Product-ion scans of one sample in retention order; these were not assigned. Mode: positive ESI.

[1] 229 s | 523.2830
# mass	INTENSITY
521.273	753
520.761	999
520.258	855
504.187	736
448.880	618
419.168	500
227.103	517

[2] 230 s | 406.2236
# mass	INTENSITY
392.086	999
374.076	481
330.083	47

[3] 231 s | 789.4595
# mass	INTENSITY
789.448	999
785.421	47
622.032	89
612.655	52

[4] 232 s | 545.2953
# mass	INTENSITY
543.273	498
542.773	544
542.268	999
529.298	208
529.113	275
462.887	215
275.084	215
177.110	226
133.084	392
86.096	247

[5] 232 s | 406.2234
# mass	INTENSITY
396.934	67
394.664	42
392.138	83
392.087	999
382.173	45
374.078	524
330.077	51
306.039	54
180.101	80
124.078	45
102.066	61
89.063	73

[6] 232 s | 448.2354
# mass	INTENSITY
445.221	439
305.365	174
289.107	185
180.101	999

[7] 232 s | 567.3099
# mass	INTENSITY
565.779	235
565.365	224
565.286	316
564.788	644
564.292	999
444.208	203
151.092	242
136.074	210
98.095	217
89.059	487

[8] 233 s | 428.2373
# mass	INTENSITY
426.717	999
426.210	742
425.723	968
420.125	597
409.070	618
321.125	638
284.137	649
251.070	814
177.115	783
133.086	968

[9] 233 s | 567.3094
# mass	INTENSITY
565.804	175
565.304	429
564.793	338
564.286	999
550.019	183
529.827	189
469.531	206
303.088	166
215.143	180
189.080	189
133.085	507
89.060	326

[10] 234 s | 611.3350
# mass	INTENSITY
611.326	999
609.306	132
609.245	63
609.176	68
608.817	61
608.307	236
591.287	47
590.278	63
569.243	57
303.087	43

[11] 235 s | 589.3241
# mass	INTENSITY
587.315	350
586.805	181
586.301	999
568.292	166
305.217	166
211.104	207
175.076	171
89.058	215

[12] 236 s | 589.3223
# mass	INTENSITY
587.797	191
587.308	365
586.803	600
586.304	999
586.178	114
568.286	109
488.339	344
394.137	109
391.183	114
383.082	110
215.140	140
187.073	112
177.109	114
133.087	237
70.066	104

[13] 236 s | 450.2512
# mass	INTENSITY
448.235	418
447.239	999
447.186	601
435.156	473
386.064	493
344.969	473
223.109	479
144.076	952

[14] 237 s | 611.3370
# mass	INTENSITY
609.312	403
608.823	325
608.317	999
534.606	149
533.978	149
507.271	144
471.693	131
449.148	144
413.123	163
393.212	165
304.086	172
303.083	479
177.112	137
133.085	131
99.042	137

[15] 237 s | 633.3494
# mass	INTENSITY
630.834	999
630.317	948
615.224	452
612.318	437
152.068	459
133.085	678
89.057	503

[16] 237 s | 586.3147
# mass	INTENSITY
558.053	389
488.352	901
423.485	272
400.173	286
133.083	999
89.059	722
87.045	333
70.064	403

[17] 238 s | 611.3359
# mass	INTENSITY
609.319	503
608.818	842
608.315	999
570.968	116
454.329	128
339.123	128
303.085	281
287.151	130
243.119	163
214.918	118
199.093	179
177.107	120
133.083	212
129.102	134
129.053	163
89.061	199

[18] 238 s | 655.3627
# mass	INTENSITY
652.849	999
652.344	931
622.020	364
611.321	382
557.769	351
303.180	487

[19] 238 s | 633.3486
# mass	INTENSITY
631.329	468
630.826	638
630.326	999
558.964	247
536.016	242
403.239	247
349.182	336
226.955	374
177.113	285
133.084	625
89.059	553

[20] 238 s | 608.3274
# mass	INTENSITY
605.279	297
591.284	322
590.125	322
525.687	287
457.110	297
274.146	322
195.123	559
177.113	999
133.086	722
89.058	317

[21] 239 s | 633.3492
# mass	INTENSITY
631.829	210
631.344	286
630.831	558
630.330	999
630.219	95
550.981	86
404.096	101
305.172	130
287.146	94
177.110	101
133.085	163
113.061	147
89.059	175

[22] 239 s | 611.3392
# mass	INTENSITY
609.330	390
608.315	286
567.243	197
438.236	187
327.210	301
303.089	178
283.181	215
178.112	194
177.112	704
173.080	234
165.105	224
133.084	999
129.054	258
95.083	203
89.060	771

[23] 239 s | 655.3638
# mass	INTENSITY
652.840	400
652.340	679
531.155	253
477.529	320
415.247	270
371.227	240
287.150	303
179.113	240
139.074	282
133.085	999

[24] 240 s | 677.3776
# mass	INTENSITY
675.354	353
675.256	256
674.858	501
674.358	999
568.520	220

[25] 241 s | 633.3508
# mass	INTENSITY
631.336	406
630.836	400
630.328	838
622.025	218
533.743	119
519.545	121
502.351	128
477.382	119
448.527	115
395.102	121
357.195	122
331.182	126
283.175	145
177.111	394
151.094	201
133.085	999
131.072	151
125.060	136
89.058	654
87.044	128

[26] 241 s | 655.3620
# mass	INTENSITY
653.848	174
653.348	259
652.838	379
652.344	999
590.183	90
547.290	74
503.249	84
482.211	71
468.660	74
443.269	74
419.223	85
133.086	244

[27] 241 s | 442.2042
# mass	INTENSITY
442.200	221
426.187	74
425.188	122
424.188	538
408.169	63
407.170	237
406.174	999
388.165	86
378.175	48
367.159	46
364.967	44
317.145	54
303.094	85
299.100	81
287.101	48
286.094	43
285.088	227
273.123	44
267.077	111
259.107	54
225.067	112
138.088	47

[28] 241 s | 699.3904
# mass	INTENSITY
696.370	999
666.345	288
644.009	899
622.029	368
615.276	298
613.737	323
133.088	517

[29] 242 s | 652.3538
# mass	INTENSITY
650.183	292
491.769	283
471.855	288
430.203	283
331.169	278
177.110	546
133.085	999
87.045	438

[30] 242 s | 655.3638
# mass	INTENSITY
653.853	155
653.343	496
653.178	186
652.844	727
652.344	999
561.220	160
503.309	147
371.224	153
283.171	328
251.143	158
239.145	224
195.121	206
180.104	216
177.109	537
133.086	821
95.050	191
89.060	488
87.043	170

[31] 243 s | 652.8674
# mass	INTENSITY
650.158	233
579.907	244
567.504	211
479.543	274
445.244	233
377.198	248
349.178	215
327.202	296
201.109	229
177.113	877
133.084	999
131.068	311
89.061	329

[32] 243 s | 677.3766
# mass	INTENSITY
675.859	285
675.354	447
674.863	974
674.360	701
584.020	205
419.220	208
349.196	177
305.154	208
287.152	273
245.140	289
199.090	220
177.112	245
155.070	211
137.062	217
133.084	999
89.060	434

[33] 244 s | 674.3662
# mass	INTENSITY
674.357	866
525.292	372
463.264	420
375.200	335
327.200	229
287.145	240
243.121	387
221.140	240
177.110	247
133.086	999
89.060	722
87.045	306

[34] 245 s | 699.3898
# mass	INTENSITY
697.368	929
696.885	492
696.358	999
644.016	315
622.014	232
614.057	223
419.229	272
415.244	186
283.178	177
195.120	189
177.110	379
155.070	183
133.086	449
89.060	687

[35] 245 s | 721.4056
# mass	INTENSITY
719.889	256
719.383	341
718.882	402
718.380	999
635.869	280
371.211	374
287.149	292
265.159	231
177.109	394
133.087	244

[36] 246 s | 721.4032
# mass	INTENSITY
719.387	330
718.891	899
718.374	999
569.547	180
393.226	215
133.085	647

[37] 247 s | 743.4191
# mass	INTENSITY
740.889	764
740.391	999
622.019	469
593.147	382
283.164	449
239.147	396
221.132	489
177.111	456
134.088	416

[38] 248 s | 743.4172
# mass	INTENSITY
741.845	256
740.898	999
740.412	628
740.301	283
731.885	296
464.260	274
301.157	924
175.095	309
133.084	694
89.060	415

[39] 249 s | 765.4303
# mass	INTENSITY
762.912	999
744.240	307
622.031	645
196.098	390
89.060	354

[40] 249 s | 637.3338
# mass	INTENSITY
637.324	597
513.241	46
512.242	186
470.260	167
469.258	157
346.181	46
345.176	276
344.172	999
343.165	357

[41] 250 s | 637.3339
# mass	INTENSITY
513.244	40
512.237	166
470.258	62
469.255	286
345.176	256
344.173	999
343.164	343
180.098	60

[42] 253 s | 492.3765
# mass	INTENSITY
476.361	41
475.361	330
474.357	999
128.069	224

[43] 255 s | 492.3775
# mass	INTENSITY
476.360	73
475.360	367
474.358	999
299.233	61
128.070	298

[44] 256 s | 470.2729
# mass	INTENSITY
346.183	244
345.180	999
344.173	73
285.158	70
180.100	75
166.085	92
126.090	71
83.085	54

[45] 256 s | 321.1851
# mass	INTENSITY
233.168	47
196.093	169
179.087	61
178.085	254
169.105	56
168.100	530
166.087	48
151.092	53
150.090	879
148.075	153
136.074	652
134.095	121
134.059	50
132.078	42
126.089	348
122.097	51
109.085	61
108.080	999
84.045	55
83.085	253

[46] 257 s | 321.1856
# mass	INTENSITY
196.096	119
178.086	230
168.101	319
151.093	57
150.090	729
137.078	91
136.074	594
132.078	41
126.091	260
122.095	50
109.085	108
108.080	999
83.085	155

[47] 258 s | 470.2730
# mass	INTENSITY
346.184	231
345.180	999
344.170	54
303.167	40
285.158	58
180.100	67
178.085	42
166.085	101
126.090	75

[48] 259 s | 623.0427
# mass	INTENSITY
559.022	44
558.017	296
541.008	114
540.007	999
477.989	351
475.991	190
457.983	63
455.987	172
415.972	134
413.977	111
393.971	170
331.954	81
180.101	227

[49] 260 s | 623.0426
# mass	INTENSITY
558.016	300
541.006	98
540.005	999
477.988	265
475.992	169
457.984	44
455.987	181
415.972	132
413.979	54
393.970	140
351.959	49
331.955	82
180.100	67

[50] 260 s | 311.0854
# mass	INTENSITY
252.905	45
242.925	54
230.085	81
218.021	50
173.055	71
157.077	42
156.075	999
156.010	179
154.063	61
141.052	65
127.049	85
110.033	47
109.048	45
108.044	530
92.049	578
65.041	74

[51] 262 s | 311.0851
# mass	INTENSITY
245.101	52
230.078	45
218.023	54
173.057	156
157.079	53
156.075	999
156.010	205
155.067	43
154.060	171
141.052	101
125.058	40
124.050	65
110.059	81
109.046	43
108.044	620
93.055	45
92.049	610

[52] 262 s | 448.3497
# mass	INTENSITY
432.337	115
431.332	347
430.330	999
428.313	46
401.031	46
383.291	132
274.222	64
273.222	464
255.207	165
162.132	47
161.130	203
159.112	69
156.100	71
147.121	48
133.101	75
128.068	69
100.075	62

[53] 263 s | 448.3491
# mass	INTENSITY
432.340	45
431.335	279
430.330	999
428.309	59
273.221	94
161.131	90
156.102	41
128.070	126
100.074	66

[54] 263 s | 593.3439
# mass	INTENSITY
471.267	170
470.262	405
469.251	313
468.248	999
346.183	95
345.182	537
344.173	130
343.165	91
180.101	50
166.084	47

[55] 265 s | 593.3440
# mass	INTENSITY
591.313	43
471.269	41
470.261	201
469.255	422
468.249	508
346.181	73
345.177	324
344.172	999
343.164	452

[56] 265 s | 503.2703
# mass	INTENSITY
500.292	418
485.243	999
351.244	464
180.099	385

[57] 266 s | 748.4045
# mass	INTENSITY
445.212	46
444.214	162
305.186	201
181.104	135
180.101	999

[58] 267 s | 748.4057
# mass	INTENSITY
748.396	50
445.218	48
444.213	135
305.185	150
181.105	96
180.101	999

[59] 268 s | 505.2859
# mass	INTENSITY
503.261	999

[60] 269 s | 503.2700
# mass	INTENSITY
485.250	999
484.118	266
442.260	306
441.252	282
415.235	636
397.239	278
180.101	286

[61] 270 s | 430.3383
# mass	INTENSITY
412.319	81
402.078	199
384.059	307
273.218	150
216.048	81
185.126	130
179.103	74
163.110	91
161.131	205
156.067	82
128.069	999
100.080	112
95.085	86

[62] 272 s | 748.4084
# mass	INTENSITY
444.212	166
305.185	314
181.103	172
180.101	999

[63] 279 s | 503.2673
# mass	INTENSITY
503.262	999
486.211	55
396.085	68
377.139	59
371.125	75
303.167	62
222.928	65
221.049	68

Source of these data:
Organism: Homo sapiens
Acquired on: maXis
Run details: clinical group: ulcerative colitis; material: feces
Dataset: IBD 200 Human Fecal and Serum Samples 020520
